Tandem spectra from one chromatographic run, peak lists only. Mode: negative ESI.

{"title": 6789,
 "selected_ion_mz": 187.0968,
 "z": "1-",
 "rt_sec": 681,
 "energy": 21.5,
 "ms2": [[59.0124,0.04],[76.0656,0.02],[99.9243,0.02],[125.0593,0.03],[125.0958,0.46],[126.0991,0.03],[142.8971,0.11],[143.1066,0.03],[143.8978,0.12],[154.8467,0.02],[158.8920,0.14],[159.8932,0.17],[187.0968,1.00]]}

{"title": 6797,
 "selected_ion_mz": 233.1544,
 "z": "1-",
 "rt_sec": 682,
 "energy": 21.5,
 "ms2": [[70.9172,0.05],[77.0958,0.01],[83.0485,0.02],[204.1387,0.01],[233.1540,1.00]]}

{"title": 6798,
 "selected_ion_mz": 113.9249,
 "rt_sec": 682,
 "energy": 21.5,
 "ms2": [[68.9942,0.57],[69.9976,0.69],[93.9799,0.03],[97.9298,0.13],[113.9249,1.00]]}

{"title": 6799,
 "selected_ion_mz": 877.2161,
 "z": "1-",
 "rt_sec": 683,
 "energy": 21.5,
 "ms2": [[91.0206,0.93],[93.0000,0.04],[93.9406,0.04],[96.9588,0.11],[149.0071,0.03],[165.0397,0.90],[223.0278,1.00],[223.0504,0.04],[239.0594,0.89],[297.0469,0.17],[313.0801,0.08],[645.0533,0.04],[783.1829,0.04]]}

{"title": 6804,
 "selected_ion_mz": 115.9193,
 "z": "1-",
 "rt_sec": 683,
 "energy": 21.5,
 "ms2": [[99.9243,0.12],[115.9193,1.00]]}

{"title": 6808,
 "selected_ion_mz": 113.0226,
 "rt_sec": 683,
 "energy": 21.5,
 "ms2": [[68.9942,1.00]]}

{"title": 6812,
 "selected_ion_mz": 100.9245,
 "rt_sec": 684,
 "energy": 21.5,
 "ms2": [[99.9243,0.32],[100.9246,0.30],[100.9322,1.00],[101.0229,0.01]]}

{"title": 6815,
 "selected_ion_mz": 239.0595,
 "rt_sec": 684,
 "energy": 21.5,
 "ms2": [[87.8798,0.07],[116.9290,0.07],[131.1629,0.06],[154.0621,0.08],[195.1380,0.60],[223.0277,1.00]]}

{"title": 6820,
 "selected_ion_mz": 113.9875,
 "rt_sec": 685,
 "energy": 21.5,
 "ms2": [[59.0486,0.03],[68.9942,1.00],[69.9976,0.80],[97.9295,0.18],[113.9874,0.18]]}

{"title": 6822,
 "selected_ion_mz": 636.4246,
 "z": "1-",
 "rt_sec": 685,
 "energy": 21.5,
 "ms2": [[56.0824,0.05],[107.8672,0.04],[335.2751,0.05],[353.8818,0.05],[367.3590,0.47],[590.3790,0.10],[636.4239,1.00]]}

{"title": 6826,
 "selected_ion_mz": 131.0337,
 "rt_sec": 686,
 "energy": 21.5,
 "ms2": [[85.0642,0.28],[87.0436,0.75],[98.9380,0.14],[99.9243,0.30],[113.9247,1.00],[131.0336,0.38]]}

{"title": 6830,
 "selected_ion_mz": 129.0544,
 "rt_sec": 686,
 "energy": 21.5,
 "ms2": [[65.9150,0.08],[69.8903,1.00],[85.0279,0.33],[99.9241,0.13],[129.0544,0.12]]}

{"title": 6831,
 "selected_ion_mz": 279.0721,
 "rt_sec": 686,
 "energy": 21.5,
 "ms2": [[69.9351,1.00],[69.9394,0.77],[99.0071,0.25],[129.0177,0.58],[191.0152,0.15],[239.0576,0.16]]}

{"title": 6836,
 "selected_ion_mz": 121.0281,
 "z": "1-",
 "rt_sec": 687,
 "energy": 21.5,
 "ms2": [[94.0282,0.04],[106.9642,0.03],[121.0281,1.00]]}

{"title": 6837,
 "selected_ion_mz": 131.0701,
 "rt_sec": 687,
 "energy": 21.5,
 "ms2": [[85.0644,0.26],[87.0438,0.77],[98.9377,0.11],[99.9241,0.37],[113.9248,1.00],[121.1601,0.09],[131.0695,0.58]]}

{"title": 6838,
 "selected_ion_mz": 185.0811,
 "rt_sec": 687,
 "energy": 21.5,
 "ms2": [[52.9528,0.08],[79.9133,0.07],[90.8795,0.09],[97.0647,0.10],[114.9249,0.07],[123.0804,0.19],[125.0954,0.23],[140.8988,0.68],[141.0909,1.00],[156.8937,0.95],[185.0810,0.57]]}

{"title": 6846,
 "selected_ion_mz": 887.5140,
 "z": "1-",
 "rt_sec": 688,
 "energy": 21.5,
 "ms2": [[68.9942,0.17],[112.9842,1.00]]}

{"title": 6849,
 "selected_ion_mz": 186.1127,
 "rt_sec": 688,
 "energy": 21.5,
 "ms2": [[101.0633,0.03],[125.0958,0.65],[142.8970,0.08],[158.8917,0.17],[169.0858,0.04],[186.1126,1.00]]}

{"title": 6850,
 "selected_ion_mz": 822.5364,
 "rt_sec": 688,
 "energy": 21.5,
 "ms2": [[70.9355,0.32],[70.9390,0.11],[88.0252,0.05],[277.2173,0.83],[278.2206,1.00],[279.2241,0.51],[280.2260,0.17],[360.0650,0.06],[370.9373,0.06]]}

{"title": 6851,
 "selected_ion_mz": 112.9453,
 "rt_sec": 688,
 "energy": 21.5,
 "ms2": [[68.9942,1.00]]}

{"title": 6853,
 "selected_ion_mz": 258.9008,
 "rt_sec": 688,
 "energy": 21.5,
 "ms2": [[62.1749,0.02],[66.2454,0.03],[71.8773,0.02],[97.2664,0.09],[99.3242,0.03],[99.9243,0.05],[114.6862,0.03],[200.8582,1.00],[219.2896,0.05]]}

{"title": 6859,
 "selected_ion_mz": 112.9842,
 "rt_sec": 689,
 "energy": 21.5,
 "ms2": [[68.9942,1.00],[112.9842,0.10]]}

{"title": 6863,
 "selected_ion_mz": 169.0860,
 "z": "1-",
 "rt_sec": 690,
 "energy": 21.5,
 "ms2": [[71.0487,0.06],[97.0645,0.08],[125.0595,0.05],[125.0960,1.00],[169.0862,0.39]]}

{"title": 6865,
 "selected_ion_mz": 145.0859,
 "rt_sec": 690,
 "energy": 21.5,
 "ms2": [[83.0488,0.06],[99.9240,0.06],[100.9322,0.54],[101.0592,0.05],[101.9324,0.05],[115.9193,1.00],[116.9194,0.10],[116.9273,0.04],[145.0859,0.04]]}

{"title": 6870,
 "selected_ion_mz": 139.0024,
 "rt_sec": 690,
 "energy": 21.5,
 "ms2": [[87.0772,0.39],[111.0071,0.99],[139.0030,1.00]]}

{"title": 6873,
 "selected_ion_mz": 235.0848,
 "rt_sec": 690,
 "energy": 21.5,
 "ms2": [[53.9336,0.15],[68.8887,0.12],[83.9551,0.18],[90.9321,0.46],[102.9324,0.26],[106.9269,0.34],[120.1041,0.17],[128.9839,0.29],[129.0082,0.14],[145.0159,1.00],[146.9590,0.47],[173.0106,0.16],[178.0401,0.29],[219.1321,0.15]]}

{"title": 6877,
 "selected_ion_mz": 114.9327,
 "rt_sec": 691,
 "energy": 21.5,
 "ms2": [[57.9971,0.02],[68.9942,0.23],[69.0870,0.01],[92.0486,0.02],[97.9300,0.09],[99.9243,0.64],[114.9327,1.00]]}

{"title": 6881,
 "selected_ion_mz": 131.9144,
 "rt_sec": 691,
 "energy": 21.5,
 "ms2": [[99.9242,0.06],[100.9321,0.07],[115.9193,1.00]]}

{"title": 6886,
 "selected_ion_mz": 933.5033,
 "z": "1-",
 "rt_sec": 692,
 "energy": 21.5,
 "ms2": [[100.9321,0.17],[115.9193,0.55],[158.9744,1.00],[242.8579,0.04]]}

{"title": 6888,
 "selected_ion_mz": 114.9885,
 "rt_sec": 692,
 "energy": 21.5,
 "ms2": [[68.9943,0.25],[70.9902,0.10],[97.9299,0.13],[99.9243,1.00]]}

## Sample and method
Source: Solanum lycopersicum
Acquired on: Thermo Q Exactive Plus Orbitrap
Strain: Moneymaker
Method: C30 reversed phase, negative mode
Extract: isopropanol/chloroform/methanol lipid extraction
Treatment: hypoxia (48 h waterlogging)
Material: roots
Sample: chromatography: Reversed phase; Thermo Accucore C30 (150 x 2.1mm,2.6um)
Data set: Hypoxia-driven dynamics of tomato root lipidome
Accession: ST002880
